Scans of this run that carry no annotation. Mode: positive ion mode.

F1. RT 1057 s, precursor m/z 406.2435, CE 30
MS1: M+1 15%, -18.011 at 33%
55.7718; 0.25 / 58.9087; 0.24 / 71.1807; 0.25 / 74.2332; 0.26 / 78.3898; 0.32 / 88.1120; 1.00 / 102.1283; 0.31

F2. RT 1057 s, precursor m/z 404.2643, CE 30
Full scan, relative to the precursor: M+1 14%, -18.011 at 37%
59.0602; 0.33 / 75.4620; 0.21 / 88.1120; 1.00 / 107.5397; 0.23 / 126.0013; 0.21

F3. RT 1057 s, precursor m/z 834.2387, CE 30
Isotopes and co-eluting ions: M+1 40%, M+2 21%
88.1120; 0.05 / 149.0449; 0.08 / 184.0732; 1.00 / 185.0762; 0.14 / 186.0775; 0.07 / 221.0847; 0.13 / 239.0950; 0.06 / 281.0516; 0.08 / 283.0491; 0.05 / 299.0625; 0.13 / 300.0641; 0.06 / 355.0701; 0.16 / 356.0717; 0.13 / 357.0670; 0.15

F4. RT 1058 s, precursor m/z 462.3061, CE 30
52.9690; 0.34 / 59.0603; 0.41 / 88.1121; 1.00 / 102.1274; 0.76 / 283.0796; 0.29 / 283.1208; 0.31 / 317.6950; 0.35 / 337.2871; 0.33 / 380.3887; 0.30

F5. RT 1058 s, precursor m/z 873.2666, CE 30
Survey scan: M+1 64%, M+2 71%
174.9919; 0.77 / 184.0727; 0.84 / 239.0823; 0.90 / 245.9463; 0.98 / 388.0580; 1.00 / 731.6182; 0.97 / 743.7770; 0.89

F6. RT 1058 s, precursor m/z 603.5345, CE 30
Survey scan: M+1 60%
76.0703; 0.28 / 81.0698; 0.31 / 88.1112; 0.38 / 95.0853; 0.44 / 97.0640; 0.33 / 250.2530; 1.00 / 251.2562; 0.59 / 259.2554; 0.31 / 259.9283; 0.33 / 603.5373; 0.93

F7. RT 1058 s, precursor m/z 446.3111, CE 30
59.0603; 0.25 / 88.1118; 1.00 / 102.1275; 0.34 / 134.0406; 0.19

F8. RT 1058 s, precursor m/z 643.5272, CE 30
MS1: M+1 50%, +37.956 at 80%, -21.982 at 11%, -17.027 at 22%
133.0863; 0.24 / 158.0661; 0.25 / 348.2812; 0.22 / 485.5335; 0.24 / 643.5304; 1.00

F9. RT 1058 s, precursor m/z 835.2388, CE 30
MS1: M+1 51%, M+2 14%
184.0732; 1.00 / 218.0553; 0.10 / 221.0851; 0.11 / 355.0694; 0.15 / 356.0694; 0.12 / 357.0692; 0.17 / 397.0651; 0.11 / 751.5346; 0.11

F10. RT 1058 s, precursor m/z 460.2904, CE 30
88.1120; 0.78 / 102.1275; 0.55 / 119.0853; 0.54 / 159.0650; 1.00 / 383.3145; 0.41

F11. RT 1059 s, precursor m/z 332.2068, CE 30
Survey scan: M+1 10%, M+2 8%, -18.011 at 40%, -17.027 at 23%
59.8920; 0.88 / 61.9352; 0.80 / 88.1116; 1.00 / 143.8746; 0.74 / 250.7950; 0.77

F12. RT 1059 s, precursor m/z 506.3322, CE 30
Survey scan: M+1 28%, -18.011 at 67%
88.1118; 1.00 / 102.1277; 0.33 / 391.2021; 0.29

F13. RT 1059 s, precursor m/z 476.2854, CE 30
52.8926; 0.30 / 88.1121; 1.00 / 97.0645; 0.27 / 102.1275; 0.38 / 408.1287; 0.28

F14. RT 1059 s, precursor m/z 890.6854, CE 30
184.0739; 1.00 / 255.8671; 0.51 / 268.7813; 0.49 / 473.9991; 0.57

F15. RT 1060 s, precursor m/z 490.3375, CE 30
59.0602; 0.38 / 88.1119; 1.00 / 93.0963; 0.22 / 102.1279; 0.27

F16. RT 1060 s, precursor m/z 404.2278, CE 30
87.9972; 0.17 / 88.1117; 1.00 / 102.1271; 0.24 / 270.3084; 0.22

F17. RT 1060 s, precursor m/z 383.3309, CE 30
85.8713; 0.22 / 88.1117; 0.21 / 123.0802; 0.23 / 383.3287; 1.00

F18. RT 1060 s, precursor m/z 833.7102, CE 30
105.0240; 0.04 / 143.9240; 0.05 / 184.0731; 1.00 / 185.0769; 0.12 / 186.0782; 0.08 / 239.0968; 0.05 / 355.0707; 0.08 / 356.0673; 0.08

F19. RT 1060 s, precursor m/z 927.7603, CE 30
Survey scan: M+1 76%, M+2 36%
339.1567; 0.82 / 409.3297; 0.85 / 425.0018; 0.93 / 837.1278; 1.00

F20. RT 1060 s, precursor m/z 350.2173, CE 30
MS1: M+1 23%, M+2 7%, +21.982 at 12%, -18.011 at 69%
87.3775; 0.98 / 97.6077; 0.81 / 108.8153; 1.00 / 313.0557; 0.85

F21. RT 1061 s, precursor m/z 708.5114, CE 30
167.9475; 0.10 / 252.8469; 0.10 / 254.9263; 0.10 / 329.9096; 0.10 / 495.2650; 0.71 / 496.2723; 0.12 / 511.9215; 0.11 / 551.3295; 1.00 / 607.3923; 0.74 / 663.4575; 0.32

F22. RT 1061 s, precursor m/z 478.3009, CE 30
88.1119; 1.00 / 91.7235; 0.03 / 93.5078; 0.03 / 120.3461; 0.03 / 182.9350; 0.03 / 431.6667; 0.03

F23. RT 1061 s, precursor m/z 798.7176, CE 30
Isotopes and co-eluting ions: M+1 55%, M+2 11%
88.1119; 0.80 / 161.2031; 0.03 / 184.0735; 0.10 / 238.2529; 0.09 / 250.2531; 1.00 / 250.2849; 0.07 / 268.2632; 0.11 / 368.8861; 0.04 / 394.9084; 0.04 / 481.0990; 0.05 / 542.6195; 0.03 / 600.6069; 0.05 / 618.6217; 0.10

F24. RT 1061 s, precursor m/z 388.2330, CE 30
55.5283; 0.13 / 56.4715; 0.14 / 62.2292; 0.15 / 74.3479; 0.14 / 80.1222; 0.14 / 81.8596; 0.14 / 88.1116; 1.00 / 225.3129; 0.17 / 244.2611; 0.17

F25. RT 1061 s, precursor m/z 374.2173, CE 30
50.7456; 0.28 / 63.1940; 0.27 / 88.1119; 1.00 / 102.2947; 0.30 / 105.4292; 0.29 / 106.6806; 0.32 / 112.2793; 0.32 / 124.4456; 0.31 / 240.8578; 0.28 / 289.6476; 0.28 / 303.8857; 0.27

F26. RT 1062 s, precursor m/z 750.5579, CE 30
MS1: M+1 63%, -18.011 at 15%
88.1119; 1.00 / 153.4253; 0.03 / 375.7654; 0.03

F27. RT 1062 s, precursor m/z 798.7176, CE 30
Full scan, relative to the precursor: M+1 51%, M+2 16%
88.1118; 1.00 / 89.1154; 0.11 / 184.0736; 0.35 / 250.2525; 0.91 / 251.2565; 0.45 / 619.6165; 0.14 / 659.6020; 0.15

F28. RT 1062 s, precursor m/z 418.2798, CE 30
74.0966; 0.42 / 88.1122; 1.00 / 102.1276; 0.27 / 142.8360; 0.21

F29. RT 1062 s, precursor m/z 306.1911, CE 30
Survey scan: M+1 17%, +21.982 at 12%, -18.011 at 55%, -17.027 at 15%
69.7989; 0.84 / 73.3946; 0.94 / 74.6579; 0.89 / 93.5526; 0.87 / 99.3982; 0.85 / 135.9606; 1.00 / 178.7892; 0.90 / 304.4973; 0.83

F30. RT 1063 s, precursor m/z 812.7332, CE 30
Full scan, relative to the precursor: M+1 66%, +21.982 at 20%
102.1277; 0.41 / 149.8922; 0.10 / 184.0745; 0.24 / 238.2522; 0.14 / 239.2554; 0.14 / 250.2531; 1.00 / 251.2557; 0.89 / 252.2606; 0.26 / 269.2698; 0.14 / 632.6242; 0.19 / 634.6381; 0.15 / 649.6181; 0.16 / 671.5812; 0.14

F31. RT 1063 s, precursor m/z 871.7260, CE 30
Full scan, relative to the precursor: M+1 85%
136.9434; 0.78 / 159.1525; 0.79 / 169.8319; 0.84 / 184.0724; 1.00 / 379.3405; 0.82 / 740.2659; 0.84

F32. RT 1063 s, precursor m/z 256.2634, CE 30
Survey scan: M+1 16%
112.7928; 0.10 / 256.2635; 1.00

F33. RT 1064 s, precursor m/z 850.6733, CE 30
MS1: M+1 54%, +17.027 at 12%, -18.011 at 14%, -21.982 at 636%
175.9577; 0.01 / 184.0732; 0.04 / 437.0102; 0.01 / 447.4968; 0.01 / 776.3159; 0.01 / 850.6729; 1.00

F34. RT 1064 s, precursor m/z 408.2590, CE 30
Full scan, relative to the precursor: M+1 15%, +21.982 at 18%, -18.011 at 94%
82.9833; 0.69 / 97.0654; 1.00 / 99.0435; 0.73 / 268.1406; 0.82

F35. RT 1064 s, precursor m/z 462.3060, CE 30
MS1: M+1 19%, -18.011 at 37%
57.0380; 0.27 / 69.0618; 0.32 / 88.1122; 1.00 / 102.1276; 0.63

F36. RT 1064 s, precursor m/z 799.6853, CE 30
88.1119; 1.00 / 184.0733; 1.00 / 250.2541; 0.97 / 519.2883; 0.37 / 659.6097; 0.42

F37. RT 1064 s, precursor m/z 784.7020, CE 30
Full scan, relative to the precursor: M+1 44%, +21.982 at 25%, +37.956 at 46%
110.8904; 0.34 / 173.7933; 0.40 / 184.0737; 1.00

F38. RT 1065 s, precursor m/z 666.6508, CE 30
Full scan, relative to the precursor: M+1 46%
202.0901; 0.34 / 205.7734; 0.27 / 246.8081; 0.35 / 250.2525; 1.00 / 332.7750; 0.31 / 335.7934; 0.31 / 381.2982; 0.65 / 623.8334; 0.34 / 632.6774; 0.31

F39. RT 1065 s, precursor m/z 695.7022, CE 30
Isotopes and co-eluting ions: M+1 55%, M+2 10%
88.1119; 1.00 / 250.2528; 0.04 / 268.2645; 0.02

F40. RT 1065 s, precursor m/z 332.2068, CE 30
62.7294; 0.61 / 78.8389; 0.57 / 81.7183; 0.56 / 82.5523; 0.47 / 86.7674; 0.60 / 88.1121; 1.00 / 207.1104; 0.53

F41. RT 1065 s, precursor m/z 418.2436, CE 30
65.1933; 0.32 / 70.5882; 0.37 / 70.9813; 0.29 / 88.1121; 1.00 / 145.5751; 0.34

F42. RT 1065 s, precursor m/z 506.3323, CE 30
88.0044; 0.19 / 88.1117; 1.00 / 97.6248; 0.19 / 122.5340; 0.21 / 195.5383; 0.20

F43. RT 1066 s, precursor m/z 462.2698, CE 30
60.0808; 0.26 / 88.1120; 1.00 / 102.1279; 0.67 / 289.3632; 0.27 / 315.9391; 0.28 / 399.6678; 0.27

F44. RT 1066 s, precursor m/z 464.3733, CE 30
74.0963; 1.00 / 81.2014; 0.24 / 88.1121; 0.52 / 203.4294; 0.27 / 243.1912; 0.23

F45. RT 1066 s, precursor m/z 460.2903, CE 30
88.1120; 0.75 / 119.0855; 0.98 / 159.0652; 0.92 / 383.3130; 1.00

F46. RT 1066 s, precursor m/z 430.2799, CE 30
52.9225; 0.27 / 88.1121; 1.00 / 102.1271; 0.35 / 147.0372; 0.28 / 249.7341; 0.28

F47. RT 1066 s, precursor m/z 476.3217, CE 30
74.0966; 0.53 / 88.1120; 1.00 / 102.1273; 0.40 / 159.0839; 0.41 / 453.0287; 0.43 / 466.3986; 0.42

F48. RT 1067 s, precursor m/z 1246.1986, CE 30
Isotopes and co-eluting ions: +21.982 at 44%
133.0697; 0.04 / 197.8746; 0.04 / 238.2524; 0.19 / 250.2530; 1.00 / 251.2561; 0.04 / 268.2646; 0.16 / 311.3195; 0.04 / 447.8816; 0.04 / 568.2396; 0.03 / 590.5863; 0.22 / 602.5824; 0.09 / 620.6019; 0.07 / 1072.2399; 0.05

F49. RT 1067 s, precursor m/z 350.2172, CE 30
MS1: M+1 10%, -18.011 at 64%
95.0867; 0.85 / 95.0945; 0.81 / 113.1284; 0.82 / 132.1413; 1.00 / 188.8146; 0.71

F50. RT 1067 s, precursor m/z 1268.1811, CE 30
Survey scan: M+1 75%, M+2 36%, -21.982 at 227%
220.7975; 0.02 / 460.0345; 0.02 / 486.9838; 0.02 / 630.4778; 0.02 / 630.5797; 1.00 / 630.7130; 0.04 / 631.5828; 0.13 / 660.4471; 0.02 / 660.5899; 0.92 / 661.5914; 0.08

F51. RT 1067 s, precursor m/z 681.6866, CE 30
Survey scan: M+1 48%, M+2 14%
74.0963; 1.00 / 132.8925; 0.11 / 250.2558; 0.23 / 329.2774; 0.11 / 359.0903; 0.10 / 381.3005; 0.31 / 382.3031; 0.58

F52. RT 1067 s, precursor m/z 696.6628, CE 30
88.1119; 1.00 / 89.1150; 0.10 / 165.9415; 0.02 / 238.8976; 0.03 / 250.2517; 0.07 / 265.8256; 0.02 / 268.2631; 0.03 / 517.0376; 0.02 / 678.6445; 0.04

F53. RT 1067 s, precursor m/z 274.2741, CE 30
72.9730; 0.18 / 113.0599; 0.19 / 163.8340; 0.20 / 193.1236; 0.23 / 217.1314; 0.24 / 274.2748; 1.00

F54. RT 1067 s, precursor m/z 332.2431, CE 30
55.2648; 0.92 / 172.5287; 1.00 / 222.2864; 0.95 / 305.4452; 0.93

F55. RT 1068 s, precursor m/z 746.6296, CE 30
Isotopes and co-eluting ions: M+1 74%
83.9883; 0.36 / 89.0596; 1.00 / 105.8735; 0.27 / 130.0614; 0.29 / 133.0860; 0.62 / 201.9316; 0.27 / 402.4845; 0.27 / 440.9080; 0.28 / 605.5797; 0.91

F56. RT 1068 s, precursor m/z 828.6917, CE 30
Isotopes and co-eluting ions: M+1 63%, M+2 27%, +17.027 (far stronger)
114.0429; 0.21 / 184.0738; 0.77 / 194.9898; 0.25 / 250.2528; 1.00 / 535.3657; 0.21 / 630.6182; 0.30

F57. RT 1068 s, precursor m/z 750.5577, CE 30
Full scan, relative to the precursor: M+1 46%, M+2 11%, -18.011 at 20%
88.1120; 1.00 / 184.0738; 0.04 / 284.2010; 0.03 / 355.0479; 0.04 / 437.7932; 0.03 / 446.4475; 0.03 / 498.4082; 0.03 / 625.3574; 0.04 / 750.5652; 0.05

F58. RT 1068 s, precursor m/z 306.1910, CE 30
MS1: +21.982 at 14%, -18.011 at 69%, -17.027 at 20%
81.1468; 0.89 / 107.9066; 1.00 / 123.3126; 0.82 / 225.6079; 0.82

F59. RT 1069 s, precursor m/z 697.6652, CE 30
88.1121; 1.00 / 89.1158; 0.28 / 90.0357; 0.16 / 172.7871; 0.16 / 250.2540; 0.31 / 258.8354; 0.17 / 278.7661; 0.17 / 629.0874; 0.16

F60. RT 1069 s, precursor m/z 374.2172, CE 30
59.0605; 0.63 / 88.1123; 1.00 / 102.1270; 0.48 / 255.1470; 0.39

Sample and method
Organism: Caenorhabditis elegans
Mass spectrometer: Thermo Orbitrap ID-X Tribrid
Time: day 1 adult
Material: whole worms (day 1 adults)
Method: positive mode lipidomics, C18
Medium: NGM plates with OP50, 51 mM NaCl
Genotype: wild type
Run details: sample source: C.Elegans tissue
Title: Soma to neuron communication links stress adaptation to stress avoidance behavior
